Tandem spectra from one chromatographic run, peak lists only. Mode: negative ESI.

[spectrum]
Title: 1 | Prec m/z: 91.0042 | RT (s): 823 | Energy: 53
# Product m/z, Abund (%)
89.8495, 24
90.0100, 22
91.0295, 100

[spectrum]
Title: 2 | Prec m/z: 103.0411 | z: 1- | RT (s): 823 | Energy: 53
# Product m/z, Abund (%)
57.0344, 27
59.0138, 100
73.0296, 24
103.0411, 41

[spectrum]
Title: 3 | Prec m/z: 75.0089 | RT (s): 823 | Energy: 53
# Product m/z, Abund (%)
62.1186, 9
70.9170, 9
75.0091, 100

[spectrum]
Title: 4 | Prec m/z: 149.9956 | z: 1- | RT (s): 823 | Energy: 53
# Product m/z, Abund (%)
51.8824, 65
56.8297, 59
61.3248, 72
71.0593, 81
82.4701, 77
84.3799, 82
88.3374, 84
93.5224, 100
114.1529, 100
127.8531, 92
138.5830, 76

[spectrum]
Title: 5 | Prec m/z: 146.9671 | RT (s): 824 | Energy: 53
# Product m/z, Abund (%)
59.0852, 6
61.9883, 100
87.9259, 9
89.0250, 9
91.9769, 8
145.1317, 7

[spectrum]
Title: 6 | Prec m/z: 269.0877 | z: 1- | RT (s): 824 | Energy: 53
# Product m/z, Abund (%)
73.0294, 37
89.0252, 100
107.0900, 34
228.1531, 37
244.9720, 43

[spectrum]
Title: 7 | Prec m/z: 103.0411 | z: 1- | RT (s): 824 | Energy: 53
# Product m/z, Abund (%)
52.1061, 62
56.6707, 79
58.2172, 84
68.3402, 70
68.4673, 76
70.8665, 74
72.0094, 100
97.2051, 69

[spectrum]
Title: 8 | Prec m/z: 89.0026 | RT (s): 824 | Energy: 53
# Product m/z, Abund (%)
71.0139, 100
87.0094, 85

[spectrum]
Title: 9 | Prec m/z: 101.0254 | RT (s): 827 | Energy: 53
# Product m/z, Abund (%)
59.0137, 72
73.0295, 100
90.9612, 47
101.0257, 85

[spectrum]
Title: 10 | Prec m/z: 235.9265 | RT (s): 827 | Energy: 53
# Product m/z, Abund (%)
52.6338, 35
56.9947, 43
57.2055, 41
57.7434, 36
59.8020, 35
84.3853, 41
91.9739, 100
97.7247, 43
101.6185, 42
116.1043, 39

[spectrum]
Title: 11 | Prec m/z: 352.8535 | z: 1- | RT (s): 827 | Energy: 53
# Product m/z, Abund (%)
54.0302, 29
91.9745, 100
103.9910, 34
182.9332, 34

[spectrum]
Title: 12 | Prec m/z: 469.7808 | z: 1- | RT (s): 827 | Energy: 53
# Product m/z, Abund (%)
55.0293, 59
91.9735, 100
145.1036, 75
173.0665, 76
239.1481, 72

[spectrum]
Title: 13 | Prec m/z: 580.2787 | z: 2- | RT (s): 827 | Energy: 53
# Product m/z, Abund (%)
88.7739, 44
89.7358, 53
91.9757, 83
103.0699, 46
112.1670, 43
113.4121, 49
116.5315, 42
126.8637, 46
149.1343, 43
160.5687, 53
270.5390, 45
287.7867, 47
396.7341, 49
580.2755, 100
694.0521, 46

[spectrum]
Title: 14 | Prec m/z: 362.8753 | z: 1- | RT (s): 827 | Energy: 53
# Product m/z, Abund (%)
52.2620, 66
53.5729, 67
56.2330, 79
69.8416, 73
131.1919, 83
220.4654, 82
229.2181, 100

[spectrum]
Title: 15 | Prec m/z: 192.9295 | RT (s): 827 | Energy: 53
# Product m/z, Abund (%)
57.9911, 91
70.2656, 100
124.8484, 96
149.1710, 99

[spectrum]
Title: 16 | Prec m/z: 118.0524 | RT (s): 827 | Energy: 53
# Product m/z, Abund (%)
71.5275, 51
72.0093, 60
74.0249, 100
101.0776, 48
106.6408, 56

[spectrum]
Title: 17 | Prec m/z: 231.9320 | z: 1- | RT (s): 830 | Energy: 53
# Product m/z, Abund (%)
70.1655, 83
78.4463, 100
79.9566, 86
101.7049, 92
125.7503, 95

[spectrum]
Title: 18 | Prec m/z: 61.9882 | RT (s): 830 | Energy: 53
# Product m/z, Abund (%)
61.9883, 100

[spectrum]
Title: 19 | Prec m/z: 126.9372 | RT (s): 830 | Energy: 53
# Product m/z, Abund (%)
52.9703, 48
57.0616, 39
82.9465, 100
108.0543, 49

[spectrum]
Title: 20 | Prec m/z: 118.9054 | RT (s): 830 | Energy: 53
# Product m/z, Abund (%)
56.5708, 80
57.8059, 69
60.8701, 66
63.6948, 64
67.1706, 72
91.9765, 100
98.7802, 76
102.2666, 93

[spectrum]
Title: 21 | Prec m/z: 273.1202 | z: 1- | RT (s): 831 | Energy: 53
# Product m/z, Abund (%)
73.0408, 70
99.0648, 60
260.9263, 56
273.1196, 100

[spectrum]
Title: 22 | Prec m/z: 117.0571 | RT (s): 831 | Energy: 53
# Product m/z, Abund (%)
55.5872, 35
56.8798, 34
61.9117, 38
62.5438, 37
68.3286, 38
90.7302, 41
96.2990, 42
97.4932, 49
99.9270, 100
102.5455, 45

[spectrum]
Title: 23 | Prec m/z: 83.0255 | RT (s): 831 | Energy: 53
# Product m/z, Abund (%)
52.5119, 37
59.8568, 36
60.5203, 37
72.1868, 40
79.6724, 38
83.0256, 100

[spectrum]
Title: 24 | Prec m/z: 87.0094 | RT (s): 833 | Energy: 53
# Product m/z, Abund (%)
50.4299, 17
53.2340, 15
53.2412, 15
54.4090, 19
64.0098, 19
72.2922, 17
87.0095, 100

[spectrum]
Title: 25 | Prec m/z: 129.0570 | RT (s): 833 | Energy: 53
# Product m/z, Abund (%)
67.0263, 61
73.0091, 66
84.9436, 100
91.9753, 68
127.0653, 70

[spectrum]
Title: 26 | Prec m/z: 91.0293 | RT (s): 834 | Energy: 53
# Product m/z, Abund (%)
54.3496, 27
82.2343, 34
85.0616, 35
88.2228, 31
91.0296, 100

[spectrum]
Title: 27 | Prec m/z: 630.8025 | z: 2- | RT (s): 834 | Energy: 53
# Product m/z, Abund (%)
113.7327, 55
114.5155, 56
130.0634, 54
150.6057, 55
161.1746, 51
199.1557, 55
208.8211, 55
209.8431, 56
562.3090, 55
621.8065, 55
630.8102, 100
900.0684, 67
1134.8549, 67

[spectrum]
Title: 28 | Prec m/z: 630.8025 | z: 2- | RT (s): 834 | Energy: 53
# Product m/z, Abund (%)
97.6914, 40
101.7118, 42
108.6445, 42
120.6508, 44
130.0634, 53
159.5488, 50
253.3831, 49
359.4551, 47
564.9708, 53
580.3542, 48
630.8005, 100
1027.7087, 57
1249.3250, 58

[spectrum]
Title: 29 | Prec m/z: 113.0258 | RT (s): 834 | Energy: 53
# Product m/z, Abund (%)
59.2483, 18
60.0793, 21
63.2432, 19
68.9957, 100
91.9773, 20
93.3446, 18
99.4287, 19
104.1632, 19

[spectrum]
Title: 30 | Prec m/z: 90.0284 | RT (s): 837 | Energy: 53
# Product m/z, Abund (%)
53.2239, 4
61.4318, 4
86.5631, 5
90.0284, 100

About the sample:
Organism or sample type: Rattus norvegicus
Acquired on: Thermo Q Exactive Orbitrap
Study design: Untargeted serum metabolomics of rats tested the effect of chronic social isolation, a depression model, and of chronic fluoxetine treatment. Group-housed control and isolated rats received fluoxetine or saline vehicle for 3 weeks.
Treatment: vehicle (saline)
Health: control (group housed)
Material: serum
Time: 3 weeks treatment
This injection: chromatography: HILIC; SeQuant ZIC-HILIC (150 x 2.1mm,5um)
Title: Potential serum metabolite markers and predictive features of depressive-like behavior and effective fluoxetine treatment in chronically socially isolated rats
